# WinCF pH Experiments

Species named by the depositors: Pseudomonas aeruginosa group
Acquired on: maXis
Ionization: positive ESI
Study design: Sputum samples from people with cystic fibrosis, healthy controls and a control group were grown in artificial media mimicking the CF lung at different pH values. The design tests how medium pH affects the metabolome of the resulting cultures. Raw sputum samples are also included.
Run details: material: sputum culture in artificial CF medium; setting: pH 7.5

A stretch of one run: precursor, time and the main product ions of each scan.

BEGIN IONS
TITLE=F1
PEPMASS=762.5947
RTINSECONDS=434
82.9415 9
109.1053 14
127.0310 8
166.9293 10
179.1094 10
181.8547 11
184.0719 100
264.0404 9
269.0251 10
293.2151 14
335.2230 10
371.1685 17
378.2640 9
388.8293 11
394.2574 12
404.9622 10
425.2758 9
435.1047 10
435.2291 9
441.9314 11
462.2643 9
464.2110 11
473.3437 9
582.7131 10
636.7317 10
649.3688 10
651.6451 9
655.0443 9
END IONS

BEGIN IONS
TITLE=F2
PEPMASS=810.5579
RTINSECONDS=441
104.1020 12
105.1063 10
133.0883 11
142.9441 13
146.9790 11
161.0899 11
177.1117 12
178.1241 16
180.1221 11
184.0723 100
209.0024 14
265.1726 11
291.2286 12
321.2011 14
333.2176 13
367.2960 10
368.8558 10
402.2633 11
439.2243 10
443.1783 11
451.1987 10
467.2619 13
616.3137 10
644.4454 11
753.4302 10
773.4165 10
808.5004 12
810.5615 19
END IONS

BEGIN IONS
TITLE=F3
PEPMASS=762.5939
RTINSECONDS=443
133.0858 9
140.0639 8
177.1410 10
183.9194 7
184.0722 100
186.0793 7
207.0697 10
262.9017 8
263.1660 9
292.3051 10
314.2773 8
335.2233 8
341.2628 9
357.2056 8
358.9434 11
378.0710 7
378.3764 9
387.2555 8
415.1585 8
433.1378 8
437.1517 8
496.3480 8
531.2540 9
567.0762 8
614.3309 7
643.1638 8
686.5977 8
760.6295 8
END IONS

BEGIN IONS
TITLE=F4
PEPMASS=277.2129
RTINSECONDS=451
48.9159 2
77.0834 3
93.0307 9
94.0341 3
97.0614 5
109.0617 3
111.0407 5
119.0890 4
121.0288 28
122.0861 2
129.0667 4
135.8704 4
137.0965 3
137.1268 4
143.0865 4
149.0231 100
149.0952 4
149.9873 2
150.0243 12
151.0409 4
164.9323 4
175.0517 4
196.1280 3
205.8300 2
275.2292 4
END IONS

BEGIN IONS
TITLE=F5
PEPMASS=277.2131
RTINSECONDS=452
86.9148 4
91.0530 3
95.0664 3
97.0576 4
106.0704 4
111.0431 5
115.0564 3
116.0522 4
121.0264 21
133.1707 4
134.9268 3
135.0792 4
148.9037 4
149.0224 100
150.0254 10
164.1086 3
165.1212 3
167.0294 5
167.1324 4
175.1255 4
176.0844 4
176.1424 3
186.1096 3
193.0558 3
217.1585 3
218.1262 3
221.0158 4
236.1152 4
END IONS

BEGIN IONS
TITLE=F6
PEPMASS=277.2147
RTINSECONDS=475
97.0793 7
105.0738 13
109.0973 6
112.0445 8
121.0266 15
121.1066 11
135.0402 11
143.0869 7
147.1119 10
149.0230 100
149.0932 6
149.8368 6
150.0267 9
163.0970 8
167.0338 8
185.0808 10
188.1139 4
207.1045 8
211.0826 10
219.0553 7
219.1553 7
221.1196 8
263.2020 7
END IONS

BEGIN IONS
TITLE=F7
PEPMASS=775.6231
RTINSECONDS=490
125.0000 20
138.0538 12
148.8552 11
184.0728 100
185.0790 13
204.0290 11
237.0050 13
263.2049 11
264.2670 13
305.1021 15
321.2403 13
333.3046 13
335.2527 11
340.2979 11
363.2082 14
375.2434 11
391.2679 12
394.4395 11
448.2899 12
451.3354 12
452.0309 11
485.3254 14
630.5331 11
633.5792 13
633.6516 11
634.5826 12
636.1158 13
660.5923 11
END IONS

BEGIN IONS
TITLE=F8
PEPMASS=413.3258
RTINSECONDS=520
93.0981 18
95.0864 11
103.0543 11
105.0719 11
111.0747 14
113.9634 12
115.0802 11
121.0630 11
121.0980 11
124.9995 11
147.1169 13
150.0658 12
151.0415 12
153.0883 18
165.1267 13
171.1061 11
184.0675 18
195.1362 12
218.1826 13
220.2133 12
264.2660 23
275.2369 12
279.1554 11
303.2376 11
312.9651 12
313.1762 15
349.3161 16
413.3283 100
END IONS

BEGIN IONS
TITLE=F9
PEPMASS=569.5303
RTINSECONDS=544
86.1067 16
95.0845 12
97.0418 12
107.0512 13
113.0761 24
125.1315 12
131.0864 14
137.1268 18
143.0865 12
184.0717 12
231.1019 11
245.1557 12
248.0963 12
249.1118 12
254.1126 13
271.1191 12
274.2408 12
301.0424 13
313.2629 13
317.2469 18
331.3075 22
365.2486 12
389.1351 14
421.2517 13
522.2205 16
551.5262 18
554.4979 12
569.5290 100
END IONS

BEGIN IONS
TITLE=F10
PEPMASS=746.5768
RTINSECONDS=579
70.9888 3
95.0878 6
98.9863 3
104.1060 4
113.0778 3
122.1050 4
123.1177 3
184.0728 100
185.0751 11
193.1968 3
221.1223 3
265.2551 6
267.2645 4
309.2953 5
310.3114 4
312.3246 3
419.2555 4
421.2889 5
435.2878 4
494.5607 3
565.5627 3
603.5324 5
605.5503 41
605.6445 3
606.5533 14
607.5583 4
683.4833 3
743.5712 3
END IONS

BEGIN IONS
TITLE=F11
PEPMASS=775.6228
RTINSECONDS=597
97.0998 8
120.0782 6
184.0731 100
185.0754 9
201.1345 9
204.0914 7
241.1727 7
366.3210 6
379.2421 6
385.0525 7
403.3761 7
454.4958 10
483.5182 11
493.3941 6
494.5603 10
496.5800 7
522.5927 13
560.5014 6
577.5302 7
605.5532 10
631.5659 8
632.5738 12
632.6381 6
634.5813 15
649.4555 7
662.6509 7
675.6331 12
762.5802 6
END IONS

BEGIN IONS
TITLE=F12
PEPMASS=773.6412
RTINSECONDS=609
67.0080 11
107.0821 8
176.9532 9
184.0724 100
185.0758 25
214.1313 9
225.1098 9
255.1310 9
293.2098 9
303.1432 8
337.3228 8
339.2863 8
353.9258 8
376.3221 8
463.3234 8
482.5287 14
493.3499 8
494.5618 11
497.5533 9
591.5762 8
630.6174 8
631.5704 11
632.5718 10
633.5825 21
634.5808 15
675.6393 16
676.6282 9
771.6974 8
END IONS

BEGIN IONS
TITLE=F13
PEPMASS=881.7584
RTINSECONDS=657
118.0913 21
124.0866 18
125.0962 18
173.1113 19
184.0693 21
193.1969 18
212.2335 20
284.1623 19
286.2773 24
295.7277 20
305.9814 22
347.2751 18
482.5214 22
483.5323 21
509.5934 28
522.5982 30
523.5932 23
577.5236 37
578.5219 26
597.4875 21
604.5545 28
605.5432 33
606.5571 18
648.4081 18
804.8988 19
878.7192 34
879.7386 36
881.7546 100
END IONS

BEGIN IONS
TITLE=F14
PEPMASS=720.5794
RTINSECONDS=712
97.0986 10
108.9517 10
111.1148 10
147.1139 10
149.0224 9
182.1470 9
184.0724 100
186.0822 8
230.0635 9
266.0565 8
293.0938 10
296.2502 8
422.2313 9
494.5688 8
495.2675 8
510.5470 8
522.6050 14
577.5154 13
580.5363 8
581.8400 8
584.9512 8
605.5524 11
611.2744 9
634.6015 9
655.6243 9
663.4502 11
718.8124 13
720.5894 13
END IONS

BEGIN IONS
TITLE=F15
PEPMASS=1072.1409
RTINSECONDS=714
184.0724 8
215.0507 5
350.9055 6
359.1227 8
433.4174 6
469.2425 6
483.6910 7
492.5447 7
495.5270 8
504.2602 7
522.5883 11
533.2238 5
534.5679 10
535.1258 7
536.5721 100
536.7134 7
537.4044 7
537.5757 52
538.5793 13
539.5692 7
650.1267 9
731.1628 5
751.5344 7
774.6183 5
847.6425 5
907.7801 9
925.7388 6
1068.8616 8
END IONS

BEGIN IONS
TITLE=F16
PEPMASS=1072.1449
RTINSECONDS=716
101.0678 4
115.0692 4
177.0775 5
241.1357 5
261.2251 4
266.1346 4
273.0276 5
280.9275 6
423.2699 4
452.3729 4
483.0462 5
502.0506 6
523.5903 5
532.4092 4
534.8291 4
536.5084 5
536.5754 100
536.9090 6
537.5814 33
538.5831 15
540.6048 4
751.7827 5
811.5831 4
843.0339 5
864.7228 5
884.9006 5
907.7707 4
1016.3409 5
END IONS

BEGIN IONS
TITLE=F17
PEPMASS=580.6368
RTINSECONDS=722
101.0683 14
110.1045 10
111.1205 10
149.0227 10
177.1148 10
212.2363 13
254.2827 16
255.1345 10
255.2877 17
269.3132 12
282.3128 60
283.3194 18
284.2960 16
287.3040 10
301.1454 18
321.1620 10
338.2769 13
357.3112 11
492.5521 38
493.5512 14
494.5624 12
522.5968 15
536.5090 11
536.5742 100
537.5795 78
538.0387 14
538.5770 35
578.5455 14
END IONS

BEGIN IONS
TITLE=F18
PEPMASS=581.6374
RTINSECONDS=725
95.0841 13
96.0869 12
130.0717 13
136.1165 11
137.1296 13
165.1675 14
180.1570 13
221.1877 13
254.2837 66
282.3164 31
283.3145 18
284.2928 18
286.2971 12
302.1411 11
320.3044 12
341.1313 15
406.4008 14
451.0811 11
492.5533 17
493.5491 27
493.6911 13
509.4771 13
510.5610 19
536.5775 100
537.2373 13
537.5773 64
538.5806 44
579.3530 15
END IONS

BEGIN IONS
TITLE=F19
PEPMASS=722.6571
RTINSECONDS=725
86.0996 9
101.0700 12
113.0949 9
120.9710 9
155.0126 12
176.9907 9
184.0715 100
191.1139 16
206.1216 11
241.1547 9
283.2318 9
289.2517 8
294.2939 11
307.3253 9
323.0139 9
331.1349 9
342.1932 9
412.2564 9
579.5384 16
605.5527 12
627.5310 10
718.8198 21
719.5327 9
719.8182 9
720.0034 10
720.6462 17
720.8309 11
722.6588 31
END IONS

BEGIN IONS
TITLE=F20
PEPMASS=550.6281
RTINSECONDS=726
82.0660 11
101.0665 26
130.1602 11
133.1022 9
184.0735 10
209.1147 11
226.2545 10
249.2161 10
254.2833 20
266.2811 9
270.3166 10
278.2989 13
281.1353 10
282.3202 21
296.3345 12
320.1834 9
462.1033 10
464.5259 12
465.5294 12
493.5571 11
506.4350 9
506.5464 11
508.5457 12
521.5908 9
532.5250 11
534.5684 10
548.5773 11
550.6241 100
END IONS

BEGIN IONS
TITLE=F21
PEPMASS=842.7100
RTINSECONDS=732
86.0941 13
97.0990 13
121.1002 19
124.1178 15
137.1343 15
184.0737 72
252.2684 23
264.2668 100
265.2711 17
266.2798 16
282.2793 36
292.2975 20
522.5953 16
564.5623 13
616.6555 13
632.6318 38
633.6448 23
644.6335 76
644.7051 15
645.6348 44
646.6417 24
662.6414 51
663.6432 34
780.5812 14
824.7057 47
825.6988 20
839.6465 18
839.6978 15
END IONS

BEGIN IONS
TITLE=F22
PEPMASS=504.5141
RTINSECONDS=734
97.1009 27
102.0758 30
110.0692 26
119.0830 31
124.0879 28
125.1275 29
137.0971 38
137.8429 29
146.8927 30
149.0230 34
156.1707 29
190.1233 30
196.1371 39
284.2948 28
377.3458 32
383.2847 36
391.3120 33
413.2300 28
457.3642 25
459.3431 30
459.3772 25
478.5352 37
485.3046 25
487.4220 26
501.4021 28
501.4332 40
502.4289 35
504.5143 100
END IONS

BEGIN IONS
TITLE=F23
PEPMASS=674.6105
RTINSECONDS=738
97.1013 13
133.0844 11
137.1138 11
138.0979 11
143.0804 11
158.1024 11
171.1223 10
202.0615 12
227.1978 9
264.1166 10
277.7001 9
291.3052 10
292.2968 17
310.3132 21
329.1641 9
363.3731 10
416.3568 10
508.3939 10
517.4021 11
521.3932 10
577.5082 9
592.1409 10
626.6144 10
645.2010 12
655.5018 9
671.6335 10
672.6342 93
674.6121 100
END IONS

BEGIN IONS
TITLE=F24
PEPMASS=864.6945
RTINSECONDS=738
85.0976 11
164.0103 7
207.9970 7
283.2798 8
303.1451 10
326.3714 7
337.1279 9
371.1443 7
381.3465 8
482.5314 12
509.5824 7
512.1928 10
523.5775 7
527.2468 9
536.5796 13
551.5008 9
563.5114 12
579.5450 7
672.6208 9
676.6533 9
690.4984 8
700.2798 8
735.6169 7
797.1332 8
810.8239 10
861.5338 8
862.8452 8
864.6919 100
END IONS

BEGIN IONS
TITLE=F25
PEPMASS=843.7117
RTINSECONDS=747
184.0729 100
252.2650 21
264.2697 56
292.3021 18
298.2930 12
337.1913 13
398.3930 16
440.4535 12
524.5764 14
536.5673 20
630.5722 13
632.6349 14
644.6355 40
645.6374 30
646.1260 12
646.6505 24
647.6600 17
662.6441 25
663.6450 16
664.6423 12
674.5949 16
780.5981 14
788.6258 17
824.6935 25
838.6066 13
840.6672 15
840.8318 16
841.8345 17
END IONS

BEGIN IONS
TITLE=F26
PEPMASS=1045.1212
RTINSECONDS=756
218.9292 6
315.6684 7
376.0922 9
393.2691 7
415.1884 7
469.1945 6
486.4223 7
489.4872 6
506.6193 6
508.5446 100
509.5501 38
510.5630 44
510.6765 6
511.5641 16
522.5935 7
534.9092 8
536.4960 6
536.5779 92
537.4316 7
537.5786 33
538.5912 10
611.4297 7
634.6096 6
672.6707 6
853.6729 6
879.7381 6
904.7642 6
905.7772 6
END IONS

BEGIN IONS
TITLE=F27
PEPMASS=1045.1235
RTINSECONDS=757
132.1042 7
184.9269 8
298.2666 9
329.6537 7
380.9726 7
389.4033 8
391.2569 8
488.9372 7
508.5450 100
509.5481 42
510.5591 45
510.6537 7
511.5631 32
512.8706 7
536.5781 73
536.6270 12
537.5743 45
538.5785 16
540.5786 7
558.6033 7
799.7031 7
877.7203 9
879.7325 9
879.7809 9
881.7547 9
882.7686 9
908.7660 7
910.6566 7
END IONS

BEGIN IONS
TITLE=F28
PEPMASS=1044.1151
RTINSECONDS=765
180.0955 3
185.1131 4
283.1713 3
391.0322 3
407.3748 4
491.8020 3
498.8895 3
508.5475 97
509.5490 29
510.5587 21
510.6160 3
511.5662 7
512.7347 4
519.1100 3
522.5897 5
523.5986 6
534.5770 3
536.5797 100
536.7071 4
537.5810 35
537.7253 3
538.5790 11
538.6827 3
659.6121 4
794.6169 3
879.7354 6
881.7542 6
907.7721 4
END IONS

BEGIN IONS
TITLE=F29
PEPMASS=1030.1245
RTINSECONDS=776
118.0802 7
132.1014 8
144.0630 7
231.1925 8
257.1956 8
279.2339 7
283.1806 6
285.0067 8
306.2901 7
406.2953 8
435.2995 7
494.5646 17
498.6929 8
499.5145 7
506.4737 7
508.5414 51
509.5488 12
510.5549 8
522.5977 100
522.6693 10
523.0065 9
523.5981 75
523.6978 8
524.6019 27
536.5935 7
607.4470 7
725.5427 11
1027.0841 7
END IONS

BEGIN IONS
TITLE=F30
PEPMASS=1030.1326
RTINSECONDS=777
96.9208 5
176.0875 6
177.0781 4
197.1519 5
227.2061 4
344.3407 4
367.9638 5
397.1574 5
443.9162 4
482.5324 5
487.4046 5
494.5619 8
497.5517 5
508.5442 27
508.6883 5
509.5508 9
510.4607 4
519.4599 4
520.5840 4
522.5973 100
522.8270 5
523.6003 57
524.5731 17
524.6002 17
525.5757 9
625.3343 5
882.8032 5
958.7367 4
END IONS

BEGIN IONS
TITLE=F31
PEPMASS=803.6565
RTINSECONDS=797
86.0946 5
89.9108 4
118.0932 4
123.9491 5
129.8605 4
168.0586 4
184.0734 100
185.0756 17
186.0876 4
265.2432 4
322.8770 4
350.8617 4
412.9777 5
442.8384 4
522.5964 5
525.5051 4
609.9382 4
621.6287 4
633.8954 4
655.3085 4
659.5833 7
659.6563 5
661.6042 12
661.6671 6
662.6074 17
707.2141 4
714.1188 4
801.6707 7
END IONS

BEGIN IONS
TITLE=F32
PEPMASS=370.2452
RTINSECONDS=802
80.0470 8
109.0991 13
124.0860 100
125.1004 11
135.0929 10
146.0670 10
148.0841 21
175.1516 8
189.0251 8
189.1169 10
205.1091 10
207.1439 10
211.9724 9
219.1106 9
226.1247 8
230.1401 22
231.1231 11
254.1391 11
268.2625 32
269.2664 8
271.1729 11
295.8466 9
296.1476 8
299.8983 10
302.8419 10
318.8997 10
324.3325 9
325.3177 9
END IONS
